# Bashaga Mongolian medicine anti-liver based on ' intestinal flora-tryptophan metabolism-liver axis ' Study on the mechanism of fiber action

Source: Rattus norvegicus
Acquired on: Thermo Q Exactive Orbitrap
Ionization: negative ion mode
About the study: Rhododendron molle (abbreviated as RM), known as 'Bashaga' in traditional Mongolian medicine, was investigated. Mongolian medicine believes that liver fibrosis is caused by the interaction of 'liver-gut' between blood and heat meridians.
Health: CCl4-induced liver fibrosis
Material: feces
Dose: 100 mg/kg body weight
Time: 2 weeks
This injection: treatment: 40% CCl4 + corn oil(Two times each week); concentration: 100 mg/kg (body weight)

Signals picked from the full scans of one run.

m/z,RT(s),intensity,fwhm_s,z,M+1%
802.5585,563,3.0e4,47,-,-
451.3272,565,4.4e5,9,-,-
539.3354,565,4.2e5,9,-,-
745.4349,565,3.5e5,9,-,-
556.3248,565,3.3e5,6,1,38
571.2725,565,3.2e5,9,1,51
521.2928,565,3.0e5,15,1,39
582.2328,565,2.5e5,15,-,-
447.3114,565,2.4e5,13,-,-
481.1697,565,2.3e5,13,1,36
444.1810,565,2.2e5,13,-,-
507.3685,565,2.1e5,45,1,46
475.3390,565,2.0e5,11,-,-
512.2677,565,1.5e5,9,-,-
461.3635,565,1.2e5,11,1,34
557.2938,565,1.1e5,9,-,-
367.2310,565,9.8e4,9,-,-
425.2671,565,7.9e4,15,-,-
457.2951,565,7.4e4,11,-,-
458.2946,565,7.4e4,13,-,-
533.3844,565,7.2e4,46,-,-
562.1037,565,6.9e4,17,-,-
265.1476,565,6.4e4,11,-,-
449.3270,565,5.1e4,19,-,-
503.3373,565,5.1e4,15,-,-
543.2780,567,4.9e5,9,1,44
496.3277,567,2.3e5,9,-,-
667.4206,567,2.1e5,9,1,42
527.3042,567,1.6e5,15,1,26
214.8792,567,1.3e5,22,-,-
545.1140,567,1.1e5,24,-,-
503.2089,567,1.0e5,9,-,-
138.8888,567,6.1e4,26,-,-
360.2541,567,6.1e4,13,-,-
147.9618,567,5.8e4,9,-,-
579.4258,567,4.0e4,54,-,-
491.2103,570,3.1e5,6,-,-
336.2542,570,2.6e5,13,-,-
583.4572,570,2.2e5,9,-,-
207.9179,570,1.9e5,54,-,-
459.2728,570,1.2e5,6,-,-
336.8585,570,7.8e4,17,-,-
585.4159,570,5.2e4,11,-,-
439.2850,570,4.9e4,19,-,-
188.9322,570,4.3e4,17,-,-
154.0360,570,3.7e4,19,-,-
151.8886,570,3.4e4,34,-,-
245.8944,572,3.1e5,32,-,-
413.2679,572,1.6e5,9,1,32
409.2955,572,1.5e5,9,-,-
405.2889,572,1.3e5,9,-,-
425.3382,572,9.9e4,13,-,-
488.1552,572,7.0e4,9,-,-
361.2593,572,6.1e4,9,-,-
472.8335,572,5.1e4,11,-,-
163.9125,572,4.7e4,63,-,-
479.2829,572,3.7e4,15,-,-
596.2393,572,3.6e4,9,-,-
240.9017,572,3.4e4,13,-,-
201.8012,572,3.0e4,9,-,-
180.9180,572,2.9e4,19,-,-
415.3175,574,3.7e5,9,-,-
389.2695,574,3.1e5,11,1,23
312.2543,574,2.0e5,9,-,-
533.2575,574,1.1e5,17,1,43
129.9351,574,1.0e5,50,-,-
588.3470,574,6.3e4,11,-,-
551.3433,574,5.7e4,22,-,-
541.3166,574,4.8e4,9,-,-
247.8920,574,4.3e4,37,-,-
235.9257,574,4.1e4,54,-,-
519.2780,574,4.1e4,11,-,-
325.1109,574,3.1e4,9,-,-
257.2119,576,2.9e5,9,-,-
473.3271,576,2.8e5,9,-,-
342.1137,576,2.4e5,9,-,-
401.2696,576,2.2e5,11,1,29
293.2485,576,1.0e5,17,-,-
489.3215,576,7.9e4,11,-,-
447.3478,576,7.7e4,9,-,-
219.8449,576,6.4e4,17,-,-
627.4823,576,5.3e4,19,-,-
215.8678,576,4.5e4,15,-,-
221.8419,576,3.8e4,19,-,-
228.9043,576,3.3e4,11,-,-
217.8650,576,3.3e4,17,-,-
225.8968,576,3.2e4,15,-,-
124.8899,576,3.2e4,15,-,-
307.8558,576,3.1e4,19,-,-
510.2912,578,1.2e5,32,-,-
332.0850,578,8.8e4,13,-,-
493.2627,578,6.9e4,13,-,-
501.3194,578,6.1e4,22,-,-
338.8586,578,5.7e4,43,-,-
349.2746,578,4.1e4,24,-,-
343.8932,578,3.6e4,45,-,-
426.1714,580,5.6e5,11,1,26
416.1425,580,4.9e5,9,-,-
443.1735,580,4.1e5,6,-,-
458.0850,580,3.9e5,6,-,-
460.0819,580,3.4e5,6,-,-
325.2746,580,3.3e5,13,1,21
482.1458,580,3.2e5,6,1,21
445.1738,580,2.6e5,9,-,-
418.1393,580,1.6e5,6,-,-
410.3275,580,1.3e5,6,-,-
442.1656,580,1.2e5,6,-,-
413.1633,580,1.2e5,11,-,-
535.4000,580,1.1e5,32,-,-
457.3321,580,7.1e4,13,-,-
474.3667,580,5.6e4,19,-,-
471.3116,580,4.5e4,17,-,-
537.3203,582,4.1e5,9,-,-
554.3091,582,2.9e5,9,-,-
569.2569,582,2.5e5,9,-,-
559.3997,582,2.5e5,9,-,-
437.3266,582,1.0e5,13,-,-
636.3486,582,8.2e4,9,-,-
447.3116,582,7.2e4,11,-,-
425.1995,582,4.0e4,13,-,-
174.8629,582,3.6e4,43,-,-
622.4389,582,3.4e4,13,-,-
445.3320,585,5.7e5,9,1,35
605.4418,585,1.1e5,63,1,34
496.3276,585,1.1e5,11,-,-
585.3519,585,9.0e4,11,-,-
487.3211,585,4.7e4,9,-,-
432.3198,585,4.6e4,19,-,-
343.1160,585,4.5e4,15,-,-
313.1111,587,2.7e5,9,-,-
388.3067,587,2.4e5,11,-,-
173.9252,587,1.6e5,50,-,-
398.0887,587,1.2e5,11,-,-
146.9225,587,1.2e5,32,-,-
321.2432,587,1.0e5,9,-,-
429.3006,587,7.7e4,11,-,-
371.2257,587,5.6e4,13,-,-
643.4203,587,5.0e4,22,-,-
372.2751,587,4.6e4,17,-,-
189.8502,587,3.9e4,30,-,-
157.9302,587,3.8e4,30,-,-
507.3142,587,3.6e4,26,-,-
339.2150,589,4.8e5,9,-,-
494.3331,589,2.0e5,11,-,-
467.3139,589,2.0e5,13,-,-
535.3092,589,1.9e5,15,1,27
525.3251,589,1.9e5,34,1,39
356.2052,589,1.5e5,9,-,-
531.2623,589,6.3e4,9,-,-
491.3375,589,5.9e4,13,-,-
571.3996,589,5.1e4,13,-,-
119.8986,589,4.2e4,17,-,-
400.3065,589,3.7e4,9,-,-
277.9060,589,3.6e4,22,-,-
649.3622,589,3.2e4,35,-,-
418.2959,591,4.3e5,6,-,-
498.3435,591,3.1e5,15,1,31
582.2329,591,2.7e5,9,1,46
150.8884,591,2.6e5,13,-,-
118.8984,591,2.5e5,17,-,-
350.2698,591,2.2e5,9,-,-
473.3634,591,1.9e5,22,-,-
618.2092,591,1.8e5,11,-,-
620.2065,591,1.7e5,11,-,-
356.2803,591,1.4e5,11,-,-
631.5258,591,1.4e5,9,1,52
398.2908,591,1.4e5,6,-,-
463.3430,591,1.3e5,9,-,-
602.2915,591,1.3e5,6,1,38
592.2621,591,1.0e5,6,-,-
394.8902,591,9.9e4,58,-,-
421.3322,591,9.8e4,19,1,34
326.9031,591,9.5e4,37,-,-
258.9156,591,9.0e4,160,-,-
120.8954,591,8.3e4,24,-,-
351.1267,591,8.2e4,9,-,-
138.8888,591,7.2e4,17,-,-
541.3193,591,6.9e4,9,-,-
194.9235,591,6.2e4,30,-,-
148.9176,591,6.0e4,50,-,-
701.3744,591,5.9e4,17,-,-
363.9096,591,5.5e4,24,-,-
657.2184,591,5.3e4,6,-,-
463.2888,591,4.8e4,24,-,-
134.8881,591,4.5e4,15,-,-
528.3073,591,4.2e4,9,-,-
609.2514,591,4.2e4,9,-,-
251.0921,591,4.1e4,110,-,-
147.9618,591,4.1e4,9,-,-
145.9300,591,3.8e4,56,-,-
137.0093,591,3.4e4,13,-,-
297.9226,591,3.3e4,32,-,-
177.0911,591,3.1e4,47,-,-
627.4240,591,3.1e4,15,-,-
595.3846,593,2.6e5,9,1,38
459.3114,593,2.4e5,9,-,-
326.2697,593,2.1e5,13,-,-
404.3165,593,1.9e5,6,-,-
647.3616,593,1.2e5,19,-,-
511.3049,593,1.1e5,11,-,-
